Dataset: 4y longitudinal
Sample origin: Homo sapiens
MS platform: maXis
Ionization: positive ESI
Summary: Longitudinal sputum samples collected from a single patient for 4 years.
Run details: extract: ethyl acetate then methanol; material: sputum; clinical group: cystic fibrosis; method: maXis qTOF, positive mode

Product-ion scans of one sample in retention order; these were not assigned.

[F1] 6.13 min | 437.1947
266.279	100
155.009	52
156.982	48
284.291	47
267.288	45
364.259	37
260.159	34
332.099	33
242.136	33
373.423	33
303.122	32
179.224	31
350.886	31
183.033	31
169.047	30
133.087	29
172.946	29
251.123	28

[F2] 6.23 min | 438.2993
266.280	100
284.289	39
155.013	25
197.865	20
115.990	19
114.844	19
420.825	19
192.897	18
355.225	18
285.305	17
157.097	17
165.086	17
179.968	17
258.056	17
419.184	16
385.276	16
151.822	16
181.044	16

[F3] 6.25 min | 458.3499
286.197	100
342.261	87
343.265	41
287.202	26
174.071	19
236.294	16
339.244	15
187.208	15
300.255	15
229.161	14
130.159	13
119.086	13
121.097	13
195.002	12
339.215	12
137.100	12
184.072	12
193.027	11

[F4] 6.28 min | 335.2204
224.124	100
290.886	23
158.992	19
278.036	17
208.921	17
225.130	16
152.107	16
302.140	16
100.999	16
226.134	16
231.005	15
80.978	14
174.104	14
224.912	14
295.200	14
201.124	14
332.897	14
102.105	14

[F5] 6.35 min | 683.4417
683.439	100
400.219	32
336.199	29
390.151	27
372.278	26
125.131	26
466.838	26
680.353	26
159.010	25
376.025	25
350.170	25
155.005	24
276.949	24
313.177	24
248.048	24
382.423	24
391.925	24
567.193	24

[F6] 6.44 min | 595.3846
595.379	100
207.139	14
190.955	13
307.173	12
205.112	11
517.267	11
321.282	11
367.108	11
293.184	11
377.345	11
371.166	10
486.543	10
293.156	10
71.876	10
312.319	10
512.416	10
526.842	10
297.240	9

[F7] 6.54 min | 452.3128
280.294	100
281.295	66
351.653	33
176.066	31
324.176	31
155.012	30
449.351	29
299.304	28
329.750	28
173.079	27
317.975	27
335.386	27
124.842	26
145.880	26
163.012	26
452.315	26
127.069	25
149.129	25

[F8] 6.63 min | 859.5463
603.531	100
859.536	79
87.121	37
415.049	35
746.067	33
601.479	33
340.307	31
590.549	31
283.023	30
533.385	30
669.456	30
586.385	29
728.236	28
264.262	27
544.875	27
478.278	27
572.183	27
729.761	27

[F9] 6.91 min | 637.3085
581.242	100
582.248	48
525.188	33
637.313	33
583.249	19
393.085	14
337.023	12
469.117	8
184.072	8
372.889	7
370.087	7
430.736	7
283.110	6
361.184	6
345.242	6
177.103	6
239.040	6
309.129	6

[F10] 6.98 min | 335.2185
224.126	100
225.134	17
168.029	15
182.122	11
209.833	11
133.108	10
178.113	10
104.865	9
136.110	9
142.050	9
150.095	9
165.094	9
124.998	9
212.011	9
284.078	9
93.072	9
109.031	9
155.032	9

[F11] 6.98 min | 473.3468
473.344	100
161.055	23
119.087	18
422.320	16
268.225	16
353.353	15
431.331	15
179.072	15
436.252	15
122.036	15
46.023	14
226.008	14
269.147	14
122.080	14
189.063	14
305.228	14
453.472	14
154.943	14

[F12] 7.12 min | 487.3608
487.359	100
161.912	20
155.089	18
332.015	18
113.108	18
279.148	16
228.003	15
226.040	15
244.077	15
324.402	14
280.159	14
393.123	14
445.267	14
239.235	14
219.047	13
313.152	13
393.238	13
400.194	13

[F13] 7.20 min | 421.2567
421.251	100
365.141	70
313.204	56
295.192	52
419.286	43
153.052	38
223.967	38
189.162	38
147.114	31
171.066	31
311.150	28
353.188	28
331.217	28
374.154	27
338.128	26
419.384	26
356.188	26
160.962	26

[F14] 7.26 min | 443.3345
443.330	100
441.284	33
229.143	24
357.158	20
264.278	19
154.943	18
131.913	18
150.893	18
323.222	18
335.886	18
243.025	17
109.060	17
214.923	16
270.176	16
79.983	16
140.031	16
267.164	16
397.382	16

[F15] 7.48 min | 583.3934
581.336	100
583.387	97
219.162	58
478.341	47
187.771	46
576.248	45
581.309	44
292.155	42
396.365	42
328.180	41
293.129	40
344.167	40
481.200	40
397.750	39
236.242	39
315.211	39
375.088	39
157.094	38

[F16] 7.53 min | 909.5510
283.013	100
553.253	54
909.542	36
481.340	35
653.536	33
605.548	31
649.528	31
439.247	30
506.368	28
734.399	28
551.361	28
508.299	27
605.588	27
122.079	26
279.130	26
505.346	26
140.838	25
579.384	25

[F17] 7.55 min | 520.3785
520.372	100
518.360	61
517.336	53
479.074	42
502.357	41
363.151	39
478.361	37
477.226	37
175.076	36
406.193	36
502.318	35
238.046	34
384.254	34
426.308	34
477.713	34
372.266	33
376.091	33
248.168	33

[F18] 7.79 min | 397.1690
337.206	100
319.185	85
295.193	71
147.116	64
339.205	64
184.072	54
80.052	52
266.186	51
232.852	49
264.266	47
270.702	46
171.068	45
348.178	45
212.199	45
167.105	44
258.903	44
209.116	43
311.191	43

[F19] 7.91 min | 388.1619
147.114	100
219.163	80
365.144	72
162.951	69
133.096	61
160.112	59
184.074	59
367.146	58
259.130	57
320.188	57
325.818	57
313.210	56
312.196	54
191.890	53
233.004	53
348.687	53
361.213	53
386.272	52

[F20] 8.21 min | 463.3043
463.301	100
239.050	20
324.043	20
340.861	19
107.081	19
352.159	19
277.164	18
351.172	17
232.139	17
278.124	17
313.324	17
261.109	17
343.241	17
136.930	16
177.052	16
295.185	16
137.132	16
337.265	16

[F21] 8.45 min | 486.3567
486.352	100
374.227	50
375.230	27
262.104	26
401.165	17
147.122	16
364.186	15
342.236	15
95.092	15
341.229	15
374.099	15
395.125	15
376.121	14
265.848	14
190.167	14
364.710	14
111.117	13
389.260	13

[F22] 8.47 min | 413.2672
301.141	100
321.206	52
337.197	50
184.073	36
163.016	35
104.109	35
302.133	31
339.218	31
348.141	29
153.202	28
189.011	27
323.208	26
170.999	26
152.996	25
341.236	24
118.921	24
169.171	23
226.160	23

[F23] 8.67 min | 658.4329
658.428	100
547.338	26
599.434	23
279.082	18
274.139	16
509.187	16
488.291	14
546.304	14
264.264	12
432.778	12
167.064	11
310.167	11
443.063	11
492.299	11
227.917	11
341.332	11
598.411	11
553.401	10

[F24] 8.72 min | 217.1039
130.998	100
76.925	68
185.105	63
172.112	58
215.153	54
156.134	42
199.118	42
205.078	39
93.068	31
188.913	30
199.188	17

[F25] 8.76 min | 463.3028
463.301	100
351.164	70
176.103	50
106.068	34
236.242	32
219.215	32
155.134	31
190.090	30
181.025	29
125.060	29
284.128	28
141.054	27
194.116	27
177.058	27
423.313	27
461.289	27
240.120	26
280.962	26

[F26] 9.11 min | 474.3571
474.353	100
362.227	46
153.053	15
414.264	14
250.103	12
361.189	11
171.064	11
417.294	10
365.188	9
219.171	6
358.274	6
432.318	6
187.137	5
337.363	5
362.329	5
169.046	5
306.121	5
301.182	5

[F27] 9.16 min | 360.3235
149.025	100
269.026	53
232.048	51
291.045	50
119.083	45
242.111	44
301.010	42
245.038	34
334.146	33
182.030	32
244.235	30
268.205	27
163.020	26
358.776	18
149.092	14
259.300	4

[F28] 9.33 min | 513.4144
513.413	100
181.046	9
237.127	8
52.060	8
254.280	7
511.347	7
142.941	7
311.300	7
366.765	7
472.926	7
178.907	6
283.833	6
313.096	6
309.181	6
271.128	6
459.024	6
507.282	6
184.070	6

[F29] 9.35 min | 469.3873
469.385	100
451.005	3
312.723	3
372.316	3
258.154	3
127.164	3
331.204	3
376.303	3
190.889	3
372.082	3
303.797	3
436.380	3
172.118	3
240.168	3
287.814	3
252.264	3
343.249	3
389.362	3

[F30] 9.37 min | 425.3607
425.357	100
349.181	4
184.067	4
247.066	4
342.027	4
391.032	4
198.240	4
133.882	4
253.133	4
251.090	4
384.987	4
201.228	4
365.326	4
389.158	4
166.066	4
181.009	4
331.950	4
422.260	4

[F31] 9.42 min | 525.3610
285.143	100
286.146	89
313.178	69
297.169	54
525.356	49
207.079	47
240.841	47
133.098	44
349.174	43
289.121	42
407.448	42
509.803	41
322.349	39
207.058	38
314.180	38
522.415	38
260.127	38
408.818	38

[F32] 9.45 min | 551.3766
261.181	100
311.166	87
505.774	80
270.280	75
64.993	66
255.248	65
256.193	65
412.951	65
314.168	64
479.240	63
118.977	59
315.184	58
323.245	58
549.225	56
207.927	54
454.514	54
458.087	54
529.905	54

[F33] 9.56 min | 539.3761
313.175	100
299.161	59
249.182	33
314.176	31
250.108	21
295.297	20
537.440	20
125.080	19
126.089	19
165.081	19
535.630	19
270.235	18
357.067	18
416.816	18
216.125	17
537.393	17
130.925	16
153.085	15

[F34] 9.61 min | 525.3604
313.176	100
285.145	99
525.355	27
235.163	18
286.144	12
287.139	11
315.172	9
280.178	9
118.022	8
150.051	8
158.947	7
280.725	7
151.876	7
209.185	7
331.189	7
104.999	6
161.055	6
267.053	6

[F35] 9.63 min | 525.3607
313.179	100
285.146	100
314.174	29
525.360	24
254.277	24
284.138	21
263.195	16
522.369	16
522.583	16
175.903	14
235.171	13
161.060	13
225.156	13
312.165	13
127.011	12
130.164	12
439.381	12
228.908	12

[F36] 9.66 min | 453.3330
187.032	100
278.105	23
331.163	21
131.919	20
100.977	20
280.318	20
83.886	19
223.027	19
212.132	18
252.232	18
179.970	18
451.291	18
236.982	18
346.162	18
210.147	17
408.379	17
196.128	16
408.448	16

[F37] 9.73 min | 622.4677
622.461	100
181.046	35
253.072	22
264.267	14
620.421	13
265.278	10
163.871	9
192.919	9
109.052	9
333.237	9
619.410	9
137.055	8
147.088	8
209.079	8
566.051	8
567.301	8
613.670	8
619.919	8

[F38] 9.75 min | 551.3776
313.177	100
311.162	66
312.161	28
314.178	20
315.172	16
261.179	12
551.372	12
505.612	9
366.974	8
418.994	8
263.189	8
287.358	8
489.314	8
548.413	8
313.082	8
262.264	8
280.694	8
549.438	8

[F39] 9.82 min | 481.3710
481.366	100
263.194	39
313.177	18
264.198	17
314.188	14
312.167	11
214.846	10
433.013	9
235.164	8
305.061	8
164.159	8
105.930	8
264.171	8
463.796	8
352.836	8
182.014	7
302.201	7
314.304	7

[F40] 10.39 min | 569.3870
569.384	100
327.194	80
313.177	38
567.405	26
328.193	15
314.177	12
315.171	11
402.192	9
279.234	8
325.972	7
315.080	7
210.222	7
294.926	7
164.807	7
431.987	7
566.625	6
264.200	6
340.817	6

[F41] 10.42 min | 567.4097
327.192	100
313.177	98
567.409	51
328.197	27
277.210	21
314.182	21
235.167	14
315.168	9
79.869	7
243.257	7
327.155	7
123.115	7
169.192	7
352.303	7
314.332	7
460.875	7
91.095	7
204.918	7

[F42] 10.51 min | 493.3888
269.130	100
381.256	98
493.381	93
382.256	45
51.049	19
326.291	17
460.818	17
384.102	15
264.998	15
287.705	15
271.133	14
318.793	14
248.110	13
490.405	13
313.204	13
252.187	13
375.434	13
187.033	12

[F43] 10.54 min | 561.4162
561.408	100
449.281	66
104.998	19
180.103	14
361.912	14
482.077	14
166.168	13
421.227	13
511.451	13
471.368	13
234.173	13
501.387	13
242.237	13
337.165	13
120.994	12
169.041	12
505.347	12
318.201	11

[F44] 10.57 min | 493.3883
493.383	100
381.256	78
382.262	26
269.133	19
223.135	6
270.133	5
491.422	4
434.674	4
189.777	4
317.173	4
356.668	4
490.309	4
347.091	3
352.238	3
264.164	3
426.790	3
338.160	3
377.136	3

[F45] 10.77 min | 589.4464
589.441	100
529.411	41
265.176	24
530.399	22
587.425	18
477.306	16
266.137	15
423.820	15
133.091	15
105.889	14
417.284	14
532.452	14
264.258	14
349.288	14
267.192	14
527.430	14
530.444	13
313.172	13

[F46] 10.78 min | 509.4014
509.396	100
313.181	69
116.047	36
64.948	36
507.478	35
263.191	34
334.207	33
236.924	32
377.383	31
264.264	30
332.326	29
336.213	29
411.803	29
506.408	29
172.113	27
233.991	27
505.504	27
254.241	27

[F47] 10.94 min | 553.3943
313.176	100
268.296	74
553.395	48
314.177	45
149.111	37
77.941	34
286.300	34
122.095	33
111.115	32
181.043	32
289.147	32
348.122	30
355.062	30
292.910	29
239.234	28
142.045	27
325.297	27
550.669	27

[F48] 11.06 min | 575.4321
575.426	100
149.101	27
133.084	25
168.825	24
233.155	24
110.866	20
514.552	20
166.091	19
544.188	18
463.305	18
521.673	18
573.487	18
271.075	17
311.339	17
455.659	17
560.614	16
461.319	16
482.524	16

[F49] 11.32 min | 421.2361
321.140	100
146.978	66
213.043	63
273.761	63
192.100	56
221.045	52
281.115	50
109.102	49
128.989	48
204.045	48
250.961	48
419.210	42
419.267	40
121.097	38
274.063	38
190.043	33
236.196	32
336.104	30

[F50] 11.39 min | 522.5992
264.264	100
123.123	91
472.263	87
111.118	82
199.120	73
67.034	71
176.970	69
254.229	67
266.269	67
311.194	65
361.133	65
133.086	62
426.288	62
409.179	59
449.295	59
504.545	59
199.881	58
426.145	58

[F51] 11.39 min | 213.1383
186.089	100
182.094	61
185.105	60
211.121	58
183.087	56
196.101	54
171.099	38
141.051	38
195.055	36
170.091	34
195.099	34
168.072	33
144.952	33
105.072	32
144.080	32
197.116	32
159.079	31
210.106	31

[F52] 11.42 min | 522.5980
522.590	100
122.099	23
134.096	12
168.171	12
207.015	12
519.362	12
448.823	11
483.742	11
292.852	10
281.057	10
109.099	9
203.170	9
438.230	9
179.133	9
439.159	9
493.697	9
310.240	9
266.279	8

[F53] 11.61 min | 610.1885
355.068	100
313.173	72
607.529	56
264.266	54
268.294	45
188.899	44
169.197	44
358.083	41
67.993	40
247.175	40
135.081	39
281.175	39
251.112	38
352.736	37
421.993	36
608.534	36
401.991	35
172.115	34

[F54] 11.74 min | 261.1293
161.081	100
249.137	92
203.115	89
247.136	89
235.076	84
159.078	83
248.130	78
155.018	76
246.115	71
259.156	71
245.120	68
186.124	67
232.106	63
233.110	57
207.108	56
246.082	54
150.085	21

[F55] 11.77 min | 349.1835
349.180	100
347.155	29
257.108	20
306.167	19
333.009	19
300.286	17
78.901	16
202.129	15
327.969	14
321.132	14
334.150	13
209.067	12
252.157	9
333.191	9
243.071	6
228.055	4

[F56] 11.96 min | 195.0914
195.090	100
150.126	33
167.068	29
136.115	27
110.099	21
123.108	18
169.080	18
135.107	18
182.075	17
149.078	17
180.077	17
92.048	16
183.105	16
91.940	15
139.133	15
93.059	15
107.073	15
179.065	15

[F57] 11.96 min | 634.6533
268.296	100
264.263	73
250.251	64
366.366	62
269.299	56
283.264	52
355.277	52
616.647	49
632.489	45
617.650	34
207.867	33
163.152	32
235.137	25
631.499	25
238.888	25
263.829	25
311.292	25
57.020	24

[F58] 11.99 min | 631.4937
268.296	100
616.629	40
631.493	39
617.619	35
265.265	25
366.072	24
68.995	23
378.265	23
259.219	22
286.306	22
628.435	22
97.964	21
186.789	21
239.152	21
291.228	21
520.356	21
153.062	20
355.280	20

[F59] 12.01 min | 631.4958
268.295	100
350.345	70
286.300	61
616.632	60
66.038	49
519.374	48
191.155	45
295.264	44
488.563	44
617.647	44
183.065	43
245.963	42
409.281	42
173.115	40
366.376	40
448.188	39
613.455	39
309.271	38

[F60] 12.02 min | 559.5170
559.514	100
172.914	23
339.035	21
117.095	20
311.292	19
557.456	19
347.276	18
555.670	18
557.402	18
161.133	18
252.257	18
346.265	18
366.882	18
509.586	18
357.066	17
432.884	17
461.259	17
247.084	17

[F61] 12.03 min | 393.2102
393.207	100
261.961	31
98.102	29
231.182	27
241.047	27
66.986	24
309.267	24
240.794	24
167.030	23
333.182	23
391.189	23
116.981	22
236.083	22
375.222	20
145.954	19
212.117	19
215.114	19
304.272	19

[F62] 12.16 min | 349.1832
337.177	100
241.269	98
250.897	85
261.147	84
287.132	80
334.145	80
333.139	79
190.158	77
192.177	77
227.142	75
248.120	75
346.332	74
100.113	72
305.171	70
230.140	62
182.129	57
184.070	57
264.255	57

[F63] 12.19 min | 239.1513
224.123	100
209.104	86
239.152	80
195.101	59
133.073	39
225.144	37
185.117	36
196.112	36
113.946	35
223.113	35
186.778	35
200.210	35
212.117	35
145.997	34
199.123	33
225.118	33
183.077	32
211.105	32

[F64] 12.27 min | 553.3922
313.178	100
551.625	66
550.622	49
315.184	27
455.019	26
496.606	26
415.039	25
267.007	24
541.774	24
551.446	23
413.044	21
307.930	21
487.487	21
127.117	21
185.100	20
417.246	20
428.860	19
485.294	19

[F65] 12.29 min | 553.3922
313.176	100
550.624	94
551.624	55
314.175	46
355.063	41
376.418	38
184.172	37
315.172	35
293.105	35
262.209	34
551.672	33
162.994	31
307.221	31
321.156	31
504.991	30
551.440	29
462.323	29
515.287	29

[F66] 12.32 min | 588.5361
588.538	100
268.243	23
281.251	23
342.132	20
415.248	20
467.000	19
123.039	18
136.116	18
311.278	17
224.133	17
308.296	17
585.513	16
437.394	16
460.374	16
586.254	16
134.084	15
494.143	15
269.296	15

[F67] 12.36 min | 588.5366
588.529	100
585.548	19
209.867	18
277.041	17
209.182	17
188.093	17
585.326	17
319.214	16
117.091	15
384.175	15
542.315	14
431.293	14
544.457	13
91.053	12
398.731	12
586.303	12
461.751	11
166.084	11

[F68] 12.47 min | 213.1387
183.088	100
169.071	73
186.087	71
184.095	49
200.123	49
211.120	43
196.102	41
48.913	30
170.132	28
61.964	27
167.069	27
180.071	27
127.096	27
154.080	27
186.107	27
154.062	26
208.093	26
172.110	25

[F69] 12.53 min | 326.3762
326.373	100
202.160	25
144.098	24
312.719	23
113.978	22
231.902	21
107.141	20
245.078	20
279.300	20
214.159	20
186.218	20
277.942	20
309.145	19
270.133	18
174.902	17
270.721	17
297.129	17
296.126	16

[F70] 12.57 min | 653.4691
653.476	100
628.558	39
205.105	35
273.124	35
383.307	34
313.316	33
339.246	31
651.309	31
336.292	31
297.275	30
633.695	30
298.288	28
326.265	28
651.670	28
97.068	26
155.066	26
283.958	26
347.249	26

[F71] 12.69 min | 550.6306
550.625	100
313.176	21
117.086	20
161.108	18
474.929	18
532.540	16
241.072	16
183.215	15
122.097	15
386.263	14
406.159	14
121.062	14
286.304	14
390.339	14
148.132	13
355.081	13
434.897	13
548.082	13

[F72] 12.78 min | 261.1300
248.127	100
211.128	79
244.114	74
243.091	71
177.129	69
220.096	69
90.056	63
247.134	62
259.109	62
179.202	58
247.103	58
259.137	58
59.032	52
203.106	51
245.116	51
246.101	51
96.089	49
157.099	49

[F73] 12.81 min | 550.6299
550.629	100
313.175	34
547.428	30
117.962	24
133.092	23
307.759	21
548.472	21
329.354	20
119.960	19
379.179	19
299.287	19
115.062	19
259.018	19
356.305	19
548.607	19
156.840	18
265.155	18
491.351	18

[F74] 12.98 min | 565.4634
565.471	100
247.109	34
285.311	32
348.285	32
84.941	30
153.163	29
529.244	29
423.955	28
211.802	27
263.195	26
282.275	26
157.094	26
419.254	25
562.884	25
562.375	24
550.550	23
563.370	22
245.187	21
